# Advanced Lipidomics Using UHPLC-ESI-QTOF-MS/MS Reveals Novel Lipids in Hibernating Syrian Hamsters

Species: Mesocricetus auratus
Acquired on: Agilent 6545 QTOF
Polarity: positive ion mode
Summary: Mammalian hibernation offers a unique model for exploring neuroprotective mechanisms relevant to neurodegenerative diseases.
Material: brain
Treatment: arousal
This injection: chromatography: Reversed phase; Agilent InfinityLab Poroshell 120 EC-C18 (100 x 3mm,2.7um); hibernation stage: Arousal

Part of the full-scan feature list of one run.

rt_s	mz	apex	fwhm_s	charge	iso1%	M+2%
38	540.447	9.2e2	28	-	-	-
40	443.305	1.6e3	4	-	-	-
41	343.054	5.4e3	4	-	-	-
41	395.305	1.9e3	4	-	-	-
41	429.289	1.8e3	4	-	-	-
43	241.081	6.0e3	3	-	-	-
43	158.045	4.7e3	5	-	-	-
43	144.065	4.6e3	4	-	-	-
43	204.086	3.6e3	4	-	-	-
43	182.081	2.9e3	4	-	-	-
43	337.146	2.9e3	4	-	-	-
43	252.122	2.7e3	4	-	-	-
43	405.190	2.7e3	3	-	-	-
43	243.026	2.5e3	3	-	-	-
43	389.194	2.1e3	3	-	-	-
43	423.197	1.8e3	5	-	-	-
43	112.051	1.7e3	8	-	-	-
43	347.183	1.6e3	5	-	-	-
43	481.254	1.4e3	7	-	-	-
44	283.019	3.4e3	36	-	-	-
44	233.150	3.3e3	5	-	-	-
44	152.071	2.4e3	11	-	-	-
44	127.039	2.3e3	3	-	-	-
44	172.097	2.2e3	7	-	-	-
45	210.113	3.5e3	11	-	-	-
45	140.069	3.5e3	8	-	-	-
45	291.070	3.5e3	3	-	-	-
45	178.009	3.3e3	3	-	-	-
45	199.990	2.0e3	4	-	-	-
46	388.254	6.5e3	5	-	-	-
46	112.896	6.1e3	3	-	-	-
46	169.059	5.6e3	4	-	-	-
46	300.946	5.3e3	3	-	-	-
46	410.187	5.1e3	3	-	-	-
46	152.023	4.8e3	4	-	-	-
46	344.228	3.9e3	6	-	-	-
46	411.183	2.5e3	4	-	-	-
46	224.986	2.3e3	4	-	-	-
46	159.028	2.0e3	3	-	-	-
46	193.983	2.0e3	5	-	-	-
46	503.335	1.6e3	4	-	-	-
46	268.107	1.0e3	4	-	-	-
47	277.105	5.8e3	4	-	-	-
47	231.939	4.5e3	5	-	-	-
47	212.958	3.5e3	5	-	-	-
47	175.002	3.3e3	5	-	-	-
47	108.946	2.9e3	6	-	-	-
47	200.068	2.6e3	5	-	-	-
47	247.913	2.2e3	5	-	-	-
47	327.201	2.0e3	4	-	-	-
47	260.932	1.9e3	4	-	-	-
47	320.975	1.8e3	15	-	-	-
47	276.905	1.8e3	4	-	-	-
47	238.144	1.7e3	7	-	-	-
47	209.957	1.5e3	5	-	-	-
47	491.298	1.1e3	11	-	-	-
47	210.894	8.9e2	4	-	-	-
47	110.035	8.1e2	4	-	-	-
47	445.292	7.4e2	29	-	-	-
48	188.068	3.6e3	5	-	-	-
48	289.070	3.1e3	6	-	-	-
48	251.114	2.8e3	9	-	-	-
48	208.014	2.5e3	5	-	-	-
48	166.053	1.6e3	5	-	-	-
48	336.949	1.4e3	8	-	-	-
48	208.133	1.3e3	18	-	-	-
48	378.217	1.1e3	6	-	-	-
48	212.852	9.4e2	6	-	-	-
48	111.044	8.0e2	14	-	-	-
48	282.133	7.5e2	4	-	-	-
49	222.149	6.0e3	4	-	-	-
49	296.185	5.6e3	4	-	-	-
49	290.116	5.5e3	4	-	-	-
49	216.159	4.3e3	5	-	-	-
49	242.150	3.1e3	4	-	-	-
49	236.165	2.4e3	5	-	-	-
49	288.100	2.4e3	4	-	-	-
49	461.157	2.1e3	6	-	-	-
49	280.191	2.1e3	7	-	-	-
49	298.994	2.0e3	10	-	-	-
49	103.054	1.9e3	5	-	-	-
49	176.875	1.8e3	10	-	-	-
49	443.148	1.8e3	4	-	-	-
49	260.195	1.7e3	8	-	-	-
49	306.170	1.6e3	5	-	-	-
49	337.105	1.5e3	5	-	-	-
49	196.877	1.3e3	14	-	-	-
49	479.168	1.3e3	7	-	-	-
49	323.171	1.2e3	4	-	-	-
49	477.153	1.2e3	6	-	-	-
49	338.196	9.4e2	5	-	-	-
49	282.170	9.1e2	5	-	-	-
49	424.272	8.9e2	18	-	-	-
49	485.286	7.5e2	18	-	-	-
49	353.099	7.5e2	4	-	-	-
49	149.060	7.3e2	9	-	-	-
50	329.101	5.4e3	5	-	-	-
50	291.145	5.1e3	4	-	-	-
50	325.187	4.7e3	4	-	-	-
50	349.199	4.7e3	5	1	34	-
50	363.142	4.6e3	3	-	-	-
50	477.188	3.6e3	6	1	27	-
50	309.157	3.3e3	5	-	-	-
50	347.115	3.2e3	4	-	-	-
50	367.210	3.1e3	7	1	37	-
50	493.184	3.1e3	5	-	-	-
50	445.162	3.0e3	6	-	-	-
50	340.176	3.0e3	4	-	-	-
50	463.173	2.8e3	6	1	27	26
50	475.173	2.6e3	5	-	-	-
50	266.175	2.5e3	5	-	-	-
50	459.177	2.3e3	6	-	-	-
50	429.168	2.1e3	11	-	-	-
50	383.240	2.0e3	4	-	-	-
50	479.203	1.8e3	8	-	-	-
50	491.168	1.7e3	5	-	-	-
50	308.187	1.7e3	5	-	-	-
50	242.174	1.6e3	6	-	-	-
50	509.178	1.5e3	5	-	-	-
50	301.177	1.4e3	4	-	-	-
50	365.194	1.4e3	5	-	-	-
50	457.165	1.4e3	5	-	-	-
50	582.268	1.3e3	7	-	-	-
50	427.152	1.3e3	6	-	-	-
50	425.192	1.3e3	10	-	-	-
50	384.238	1.2e3	7	-	-	-
50	107.049	1.1e3	9	-	-	-
50	277.176	1.1e3	9	-	-	-
50	598.264	1.1e3	6	-	-	-
50	198.149	1.1e3	8	-	-	-
50	448.266	1.0e3	6	-	-	-
50	109.076	9.6e2	6	-	-	-
50	325.107	9.3e2	8	-	-	-
50	355.115	8.8e2	7	-	-	-
50	230.175	7.9e2	6	-	-	-
50	272.185	7.6e2	5	-	-	-
50	174.112	7.5e2	8	-	-	-
51	250.180	6.3e3	4	-	-	-
51	270.181	4.9e3	3	-	-	-
51	222.029	3.4e3	11	-	-	-
51	423.178	3.4e3	9	1	30	-
51	295.176	3.2e3	4	-	-	-
51	353.228	3.0e3	5	-	-	-
51	447.178	2.7e3	7	-	-	-
51	461.193	2.3e3	10	-	-	-
51	566.272	1.9e3	11	-	-	-
51	408.274	1.8e3	8	-	-	-
51	264.159	1.7e3	5	-	-	-
51	495.199	1.6e3	6	-	-	-
51	247.166	1.5e3	4	-	-	-
51	301.106	1.4e3	4	-	-	-
51	373.199	1.4e3	14	-	-	-
51	548.262	1.3e3	9	-	-	-
51	327.135	9.7e2	10	-	-	-
51	290.176	9.5e2	5	-	-	-
51	339.196	9.5e2	11	-	-	-
51	483.271	9.4e2	7	-	-	-
51	383.183	9.1e2	8	-	-	-
51	568.288	7.3e2	5	-	-	-
52	271.166	4.8e3	5	-	-	-
52	439.173	4.1e3	6	-	-	-
52	431.183	3.8e3	8	1	28	25
52	459.273	2.3e3	7	-	-	-
52	377.230	1.7e3	9	-	-	-
52	200.165	1.7e3	4	-	-	-
52	550.277	1.6e3	10	-	-	-
52	413.169	1.6e3	7	-	-	-
52	443.275	1.5e3	8	-	-	-
52	420.272	1.4e3	5	-	-	-
52	240.169	1.4e3	4	-	-	-
52	465.260	1.4e3	11	-	-	-
52	469.183	1.3e3	4	-	-	-
52	402.247	1.3e3	5	-	-	-
52	387.145	1.3e3	5	-	-	-
52	357.133	1.2e3	5	-	-	-
52	463.209	1.2e3	11	-	-	-
52	467.273	1.1e3	10	-	-	-
52	479.275	1.1e3	11	-	-	-
52	327.199	9.7e2	6	-	-	-
52	364.213	9.3e2	8	-	-	-
52	447.249	9.3e2	7	-	-	-
52	149.099	9.1e2	16	-	-	-
52	323.125	8.7e2	5	-	-	-
52	576.293	8.3e2	10	-	-	-
52	608.311	7.5e2	4	-	-	-
53	309.192	4.6e3	6	-	-	-
53	278.175	4.0e3	4	-	-	-
53	405.168	3.7e3	7	-	-	-
53	389.230	3.3e3	5	-	-	-
53	369.132	3.2e3	5	-	-	-
53	370.259	2.9e3	9	1	39	-
53	206.055	2.9e3	22	-	-	-
53	174.149	2.9e3	4	-	-	-
53	282.181	2.5e3	4	-	-	-
53	178.108	2.5e3	15	-	-	-
53	375.212	2.4e3	13	-	-	-
53	455.203	2.1e3	6	-	-	-
53	421.163	2.1e3	10	-	-	-
53	409.196	2.0e3	7	-	-	-
53	415.189	2.0e3	10	-	-	-
53	393.207	1.8e3	8	-	-	-
53	359.220	1.6e3	18	-	-	-
53	368.245	1.4e3	8	-	-	-
53	244.190	1.3e3	9	-	-	-
53	309.123	1.2e3	6	-	-	-
53	451.174	1.2e3	8	-	-	-
53	325.216	1.1e3	9	-	-	-
53	126.109	1.1e3	13	-	-	-
53	372.274	1.1e3	13	-	-	-
53	259.166	1.0e3	5	-	-	-
53	469.291	9.5e2	10	-	-	-
53	570.339	9.2e2	5	-	-	-
53	532.266	7.8e2	8	-	-	-
53	337.146	7.6e2	42	-	-	-
53	107.086	7.3e2	7	-	-	-
54	391.189	5.3e3	7	1	23	-
54	317.212	4.8e3	9	1	28	-
54	427.280	4.8e3	7	-	-	-
54	335.221	4.0e3	14	1	35	-
54	453.189	3.2e3	8	1	30	-
54	333.205	3.0e3	12	1	30	-
54	439.208	2.9e3	8	-	-	-
54	264.196	2.6e3	7	-	-	-
54	386.254	2.5e3	10	1	38	-
54	189.134	2.4e3	17	-	-	-
54	389.173	1.8e3	10	-	-	-
54	315.195	1.6e3	11	-	-	-
54	273.183	1.5e3	8	-	-	-
54	445.198	1.5e3	10	-	-	-
54	379.211	1.4e3	11	-	-	-
54	497.286	1.3e3	11	-	-	-
54	528.294	1.1e3	9	-	-	-
54	499.301	1.1e3	10	-	-	-
54	308.194	9.6e2	4	-	-	-
54	510.285	8.3e2	5	-	-	-
54	235.168	8.3e2	12	-	-	-
54	413.301	8.2e2	29	-	-	-
54	408.245	7.6e2	9	-	-	-
55	144.102	3.7e3	16	1	17	-
55	409.269	3.0e3	9	-	-	-
55	341.209	3.0e3	7	-	-	-
55	391.249	2.6e3	7	-	-	-
55	435.178	2.5e3	9	1	28	-
55	403.153	2.1e3	4	-	-	-
55	357.205	1.6e3	14	-	-	-
55	441.260	1.6e3	8	-	-	-
55	433.271	1.5e3	13	-	-	-
55	373.177	1.4e3	7	-	-	-
55	100.112	1.4e3	11	-	-	-
55	407.244	1.4e3	15	-	-	-
55	463.279	1.3e3	10	-	-	-
55	299.199	1.2e3	9	-	-	-
55	481.219	1.1e3	12	-	-	-
55	415.257	9.8e2	4	-	-	-
55	471.268	8.4e2	5	-	-	-
55	434.274	8.1e2	9	-	-	-
55	382.225	7.8e2	13	-	-	-
55	418.278	7.5e2	5	-	-	-
56	284.197	6.0e3	5	-	-	-
56	231.170	5.3e3	4	-	-	-
56	425.264	4.0e3	9	1	33	-
56	437.194	3.4e3	10	1	31	-
56	161.129	3.0e3	17	-	-	-
56	365.231	2.7e3	10	1	39	-
56	295.225	2.6e3	10	-	-	-
56	451.279	2.4e3	9	-	-	-
56	393.273	2.2e3	10	-	-	-
56	185.077	2.1e3	24	-	-	-
56	481.292	1.7e3	11	-	-	-
56	258.206	1.5e3	4	-	-	-
56	459.306	1.4e3	9	-	-	-
56	385.199	1.3e3	12	-	-	-
56	410.262	1.3e3	6	-	-	-
56	151.112	1.2e3	12	-	-	-
56	403.280	1.1e3	12	-	-	-
56	279.093	1.1e3	158	-	-	-
56	385.267	9.6e2	10	-	-	-
56	378.264	9.4e2	10	-	-	-
56	405.260	9.1e2	9	-	-	-
56	397.180	8.9e2	7	-	-	-
56	441.188	7.8e2	10	-	-	-
56	379.247	7.6e2	13	-	-	-
57	441.296	4.0e3	8	1	34	-
57	421.199	3.8e3	7	1	32	-
57	363.217	2.3e3	8	-	-	-
57	367.188	1.9e3	12	-	-	-
57	405.226	1.8e3	13	-	-	-
57	423.214	1.8e3	7	-	-	-
57	449.264	1.7e3	12	-	-	-
57	465.298	1.6e3	27	-	-	-
57	381.227	1.6e3	13	-	-	-
57	416.265	1.3e3	7	-	-	-
57	383.219	1.2e3	8	-	-	-
57	392.248	1.2e3	8	-	-	-
57	401.265	1.1e3	11	-	-	-
57	397.224	9.7e2	8	-	-	-
57	447.212	9.5e2	10	-	-	-
57	508.267	9.3e2	11	-	-	-
57	389.261	9.1e2	18	-	-	-
57	435.213	8.2e2	12	-	-	-
57	371.222	8.0e2	5	-	-	-
58	176.122	5.3e3	31	-	-	-
58	473.286	2.8e3	8	-	-	-
58	419.184	2.3e3	8	-	-	-
58	445.232	1.8e3	4	-	-	-
58	254.185	1.7e3	7	-	-	-
58	364.220	9.9e2	7	-	-	-
58	346.258	8.8e2	10	-	-	-
58	447.284	8.3e2	6	-	-	-
58	211.144	8.2e2	56	-	-	-
58	444.297	8.0e2	7	-	-	-
59	439.280	5.5e3	7	1	28	-
59	455.275	4.5e3	7	1	32	-
59	457.291	3.5e3	9	1	34	-
59	130.097	2.3e3	38	-	-	-
59	293.210	2.3e3	13	-	-	-
59	311.221	1.8e3	9	-	-	-
59	392.279	1.4e3	13	-	-	-
59	419.286	1.3e3	9	-	-	-
59	347.221	1.2e3	23	-	-	-
59	394.268	1.1e3	11	-	-	-
59	594.304	1.0e3	11	-	-	-
59	309.129	1.0e3	33	-	-	-
59	398.251	1.0e3	8	-	-	-
59	465.225	1.0e3	10	-	-	-
59	383.249	9.8e2	13	-	-	-
59	510.317	9.3e2	6	-	-	-
59	387.216	9.2e2	15	-	-	-
59	526.314	9.1e2	13	-	-	-
59	313.237	8.7e2	15	-	-	-
59	349.177	8.2e2	6	-	-	-
59	421.305	8.0e2	6	-	-	-
59	414.248	7.7e2	9	-	-	-
60	245.186	3.1e3	4	-	-	-
60	411.285	2.7e3	13	-	-	-
60	337.235	2.0e3	17	-	-	-
60	369.204	1.8e3	15	-	-	-
60	375.192	1.8e3	7	-	-	-
60	467.311	1.8e3	13	1	32	-
60	423.285	1.6e3	24	-	-	-
60	483.306	1.4e3	14	-	-	-
60	421.269	1.3e3	6	-	-	-
60	287.207	1.3e3	163	-	-	-
60	501.316	1.2e3	11	-	-	-
60	485.322	1.2e3	14	-	-	-
60	400.269	1.0e3	22	-	-	-
60	361.234	1.0e3	17	-	-	-
60	257.186	1.0e3	3	-	-	-
60	652.382	1.0e3	14	-	-	-
60	345.205	1.0e3	14	-	-	-
60	363.252	1.0e3	11	-	-	-
60	455.310	9.6e2	19	-	-	-
60	133.099	9.3e2	18	-	-	-
60	638.366	8.7e2	18	-	-	-
60	345.240	8.6e2	12	-	-	-
60	668.376	8.4e2	8	-	-	-
60	419.310	8.4e2	12	-	-	-
60	309.223	7.9e2	10	-	-	-
60	375.251	7.6e2	9	-	-	-
60	354.264	7.4e2	7	-	-	-
60	312.225	7.4e2	5	-	-	-
60	381.202	7.3e2	6	-	-	-
60	279.118	7.2e2	32	-	-	-
61	437.264	1.6e3	11	-	-	-
61	469.326	1.1e3	11	-	-	-
61	453.294	8.9e2	21	-	-	-
61	371.219	8.8e2	9	-	-	-
62	430.243	3.9e3	4	1	40	-
62	215.176	1.0e3	8	-	-	-
62	374.273	8.9e2	14	-	-	-
63	357.275	2.8e3	7	1	28	-
63	147.114	1.7e3	53	-	-	-
63	180.903	1.3e3	49	-	-	-
63	158.092	1.3e3	27	-	-	-
63	270.145	9.1e2	18	-	-	-
64	400.304	2.6e3	12	-	-	-
64	384.307	2.2e3	6	-	-	-
64	395.290	1.2e3	8	-	-	-
64	269.211	1.1e3	9	-	-	-
64	268.201	9.9e2	7	-	-	-
64	188.174	7.9e2	17	-	-	-
64	399.284	7.5e2	11	-	-	-
65	281.138	3.5e3	5	-	-	-
65	453.168	3.1e3	4	-	-	-
65	135.081	2.9e3	5	-	-	-
65	460.270	2.9e3	3	-	-	-
65	397.201	2.2e3	5	-	-	-
65	562.337	1.7e3	4	-	-	-
65	435.283	1.7e3	24	1	35	-
65	507.366	1.6e3	5	-	-	-
65	560.326	1.5e3	4	-	-	-
65	523.360	1.4e3	13	1	48	-
65	447.295	1.1e3	12	-	-	-
65	251.200	1.0e3	8	-	-	-
65	312.192	9.8e2	22	-	-	-
65	107.086	9.7e2	12	-	-	-
65	502.317	9.6e2	6	-	-	-
65	431.305	9.0e2	11	-	-	-
65	177.125	8.0e2	32	-	-	-
65	199.990	7.6e2	63	-	-	-
